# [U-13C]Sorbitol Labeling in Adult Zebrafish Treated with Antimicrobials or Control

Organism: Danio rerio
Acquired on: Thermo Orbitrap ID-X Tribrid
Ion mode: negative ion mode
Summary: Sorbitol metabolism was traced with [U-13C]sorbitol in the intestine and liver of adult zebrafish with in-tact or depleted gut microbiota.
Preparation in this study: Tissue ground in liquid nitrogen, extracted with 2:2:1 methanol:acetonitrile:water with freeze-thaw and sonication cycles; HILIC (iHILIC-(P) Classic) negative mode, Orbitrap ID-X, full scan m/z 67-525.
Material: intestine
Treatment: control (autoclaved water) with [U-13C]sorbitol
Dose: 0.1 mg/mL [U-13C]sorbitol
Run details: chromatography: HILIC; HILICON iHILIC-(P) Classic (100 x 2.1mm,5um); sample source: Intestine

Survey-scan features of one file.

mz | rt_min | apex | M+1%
203.104 | 11.77 | 9.3e4 | 4
202.079 | 11.77 | 7.6e3 | -
111.020 | 11.77 | 5.4e3 | -
201.027 | 11.77 | 4.1e3 | -
256.236 | 11.77 | 3.5e3 | -
155.002 | 11.78 | 1.2e5 | 1
125.900 | 11.80 | 4.1e4 | -
78.959 | 11.83 | 6.8e4 | -
120.038 | 11.83 | 1.9e4 | -
85.029 | 11.84 | 8.4e3 | -
112.052 | 11.84 | 4.5e3 | -
119.037 | 11.85 | 1.2e4 | -
180.030 | 11.85 | 6.1e3 | -
233.114 | 11.85 | 3.5e3 | -
156.946 | 11.86 | 1.3e4 | -
259.023 | 11.87 | 5.0e4 | 5
248.974 | 11.87 | 4.8e3 | -
123.902 | 11.88 | 1.0e5 | -
125.900 | 11.88 | 3.9e4 | -
217.003 | 11.88 | 3.5e4 | 2
162.982 | 11.89 | 3.6e4 | -
448.004 | 11.89 | 1.1e4 | 11
75.009 | 11.90 | 1.0e4 | -
106.041 | 11.92 | 3.4e3 | -
120.039 | 11.93 | 1.9e4 | -
88.041 | 11.93 | 5.3e3 | -
87.009 | 11.93 | 3.8e3 | -
83.025 | 11.94 | 1.8e4 | -
174.992 | 11.94 | 5.0e3 | -
145.050 | 11.95 | 4.2e3 | -
134.894 | 11.95 | 3.5e3 | -
156.991 | 11.96 | 2.1e4 | -
288.131 | 11.96 | 3.4e3 | -
182.989 | 11.97 | 1.1e5 | 2
165.019 | 11.97 | 5.6e3 | -
307.151 | 11.97 | 5.4e3 | 12
78.959 | 11.98 | 4.3e4 | -
163.025 | 11.99 | 1.1e4 | -
99.020 | 11.99 | 5.8e3 | -
76.970 | 11.99 | 3.7e3 | -
96.970 | 12.00 | 1.2e5 | -
146.966 | 12.00 | 7.6e4 | -
114.936 | 12.00 | 3.0e4 | -
94.981 | 12.01 | 5.2e4 | -
143.991 | 12.01 | 4.2e3 | -
78.959 | 12.03 | 4.3e4 | -
260.125 | 12.03 | 2.3e4 | 14
120.038 | 12.03 | 1.4e4 | -
242.114 | 12.03 | 7.3e3 | -
75.009 | 12.03 | 3.8e3 | -
133.009 | 12.08 | 9.4e3 | -
133.008 | 12.08 | 5.4e3 | -
133.022 | 12.09 | 6.9e3 | -
72.993 | 12.09 | 3.5e3 | -
96.970 | 12.14 | 5.2e4 | -
71.014 | 12.14 | 2.4e4 | 3
99.007 | 12.15 | 5.4e3 | -
112.052 | 12.15 | 4.2e3 | -
289.033 | 12.16 | 1.4e4 | 5
217.992 | 12.16 | 6.2e3 | -
116.007 | 12.16 | 6.0e3 | -
133.017 | 12.17 | 6.7e4 | 5
217.004 | 12.17 | 8.6e3 | -
128.036 | 12.17 | 4.0e3 | -
88.041 | 12.17 | 3.5e3 | -
103.041 | 12.18 | 7.7e3 | -
156.992 | 12.18 | 5.7e3 | -
71.014 | 12.20 | 2.4e4 | -
141.013 | 12.20 | 4.5e3 | -
125.900 | 12.23 | 3.5e4 | -
141.013 | 12.24 | 3.9e3 | -
133.011 | 12.25 | 1.0e4 | -
101.025 | 12.26 | 4.5e3 | -
362.051 | 12.28 | 6.9e4 | 7
114.936 | 12.28 | 2.3e4 | -
141.014 | 12.28 | 6.8e3 | -
384.033 | 12.28 | 3.9e3 | -
78.959 | 12.30 | 1.9e4 | -
223.021 | 12.33 | 4.1e3 | -
96.970 | 12.34 | 8.3e4 | -
125.900 | 12.34 | 4.5e4 | -
75.009 | 12.34 | 3.6e3 | -
89.025 | 12.35 | 1.3e5 | -
99.007 | 12.38 | 3.4e4 | -
165.019 | 12.38 | 6.5e3 | -
71.014 | 12.39 | 2.4e4 | -
117.019 | 12.42 | 1.4e4 | -
355.088 | 12.43 | 3.7e4 | 9
156.946 | 12.44 | 1.6e4 | -
121.031 | 12.44 | 4.6e3 | -
151.043 | 12.44 | 3.8e3 | -
132.868 | 12.44 | 3.6e3 | -
204.972 | 12.46 | 4.0e3 | -
73.029 | 12.48 | 3.2e4 | -
78.959 | 12.48 | 2.3e4 | -
120.038 | 12.48 | 2.1e4 | -
98.025 | 12.48 | 3.7e3 | -
114.936 | 12.49 | 3.0e4 | -
134.894 | 12.53 | 3.8e3 | -
146.966 | 12.54 | 1.1e5 | -
73.029 | 12.54 | 2.6e4 | -
156.946 | 12.54 | 1.7e4 | -
143.021 | 12.54 | 7.9e3 | -
207.014 | 12.54 | 5.0e3 | -
135.030 | 12.55 | 1.2e4 | -
293.176 | 12.55 | 1.2e4 | -
223.020 | 12.56 | 9.1e3 | -
121.031 | 12.57 | 6.2e3 | -
103.040 | 12.59 | 3.3e4 | 3
243.009 | 12.59 | 7.6e3 | -
121.039 | 12.59 | 3.6e3 | -
156.946 | 12.60 | 1.4e4 | -
99.006 | 12.61 | 4.9e4 | -
88.040 | 12.63 | 1.1e4 | -
132.868 | 12.63 | 6.0e3 | -
157.123 | 12.64 | 1.3e4 | -
116.035 | 12.64 | 3.5e3 | -
171.102 | 12.65 | 3.8e3 | -
341.025 | 12.65 | 3.5e3 | -
123.902 | 12.66 | 9.1e4 | -
115.040 | 12.66 | 6.4e3 | -
469.045 | 12.66 | 4.0e3 | -
565.048 | 12.67 | 3.2e4 | 18
447.063 | 12.67 | 9.2e3 | 21
233.154 | 12.67 | 3.3e3 | -
121.031 | 12.68 | 5.4e3 | -
182.989 | 12.69 | 1.1e5 | -
120.038 | 12.69 | 2.0e4 | -
129.056 | 12.69 | 6.5e3 | -
143.035 | 12.69 | 5.0e3 | -
120.038 | 12.70 | 2.0e4 | -
128.035 | 12.71 | 8.3e3 | -
102.056 | 12.71 | 3.5e3 | -
142.020 | 12.72 | 6.5e4 | -
202.079 | 12.72 | 7.3e3 | -
147.030 | 12.73 | 5.3e3 | -
68.996 | 12.74 | 4.9e4 | -
283.264 | 12.74 | 7.1e3 | -
248.973 | 12.74 | 6.5e3 | -
145.050 | 12.75 | 4.3e3 | -
162.982 | 12.76 | 3.9e4 | -
141.020 | 12.79 | 2.3e4 | -
156.946 | 12.79 | 1.9e4 | -
116.072 | 12.80 | 1.6e4 | 5
143.071 | 12.83 | 3.5e3 | -
123.902 | 12.84 | 1.1e5 | -
181.009 | 12.84 | 6.2e3 | -
125.900 | 12.85 | 4.0e4 | -
114.936 | 12.86 | 3.5e4 | -
134.866 | 12.86 | 3.6e3 | -
127.897 | 12.87 | 7.7e3 | -
94.981 | 12.89 | 6.8e4 | -
73.030 | 12.89 | 3.1e4 | -
83.025 | 12.89 | 2.1e4 | -
116.928 | 12.89 | 4.4e3 | -
76.970 | 12.89 | 4.2e3 | -
143.107 | 12.89 | 3.5e3 | -
135.045 | 12.89 | 3.3e3 | -
99.007 | 12.90 | 4.4e4 | -
204.970 | 12.90 | 6.0e3 | -
88.004 | 12.90 | 5.0e3 | -
120.038 | 12.91 | 2.2e4 | -
143.991 | 12.91 | 8.4e3 | -
246.981 | 12.91 | 6.0e3 | -
278.941 | 12.92 | 6.2e3 | -
68.996 | 12.93 | 3.9e4 | -
78.959 | 12.93 | 2.0e4 | -
174.992 | 12.93 | 5.8e3 | -
87.009 | 12.93 | 4.1e3 | -
131.035 | 12.94 | 7.1e3 | -
73.029 | 12.95 | 3.2e4 | -
68.996 | 12.96 | 4.5e4 | -
88.041 | 12.96 | 6.2e3 | -
147.030 | 12.96 | 4.3e3 | -
125.900 | 12.97 | 4.1e4 | -
101.061 | 12.97 | 5.2e3 | -
106.041 | 12.97 | 3.6e3 | -
196.938 | 12.99 | 1.1e4 | -
127.015 | 12.99 | 6.1e3 | -
147.030 | 12.99 | 5.5e3 | -
156.001 | 13.00 | 3.3e3 | -
75.009 | 13.01 | 1.0e4 | -
270.101 | 13.01 | 6.1e3 | -
116.934 | 13.02 | 1.2e4 | -
174.960 | 13.02 | 3.4e3 | -
402.995 | 13.04 | 1.0e4 | -
111.020 | 13.04 | 5.1e3 | -
124.040 | 13.04 | 5.0e3 | 15
147.946 | 13.05 | 1.5e4 | -
82.041 | 13.05 | 4.8e3 | -
118.993 | 13.06 | 1.5e4 | -
113.989 | 13.07 | 4.0e3 | -
128.010 | 13.09 | 4.6e3 | -
125.900 | 13.11 | 4.2e4 | -
103.040 | 13.12 | 3.3e4 | -
87.009 | 13.12 | 1.0e4 | -
127.015 | 13.12 | 6.3e3 | -
112.052 | 13.14 | 1.2e4 | -
121.031 | 13.14 | 6.7e3 | -
142.996 | 13.14 | 4.4e3 | -
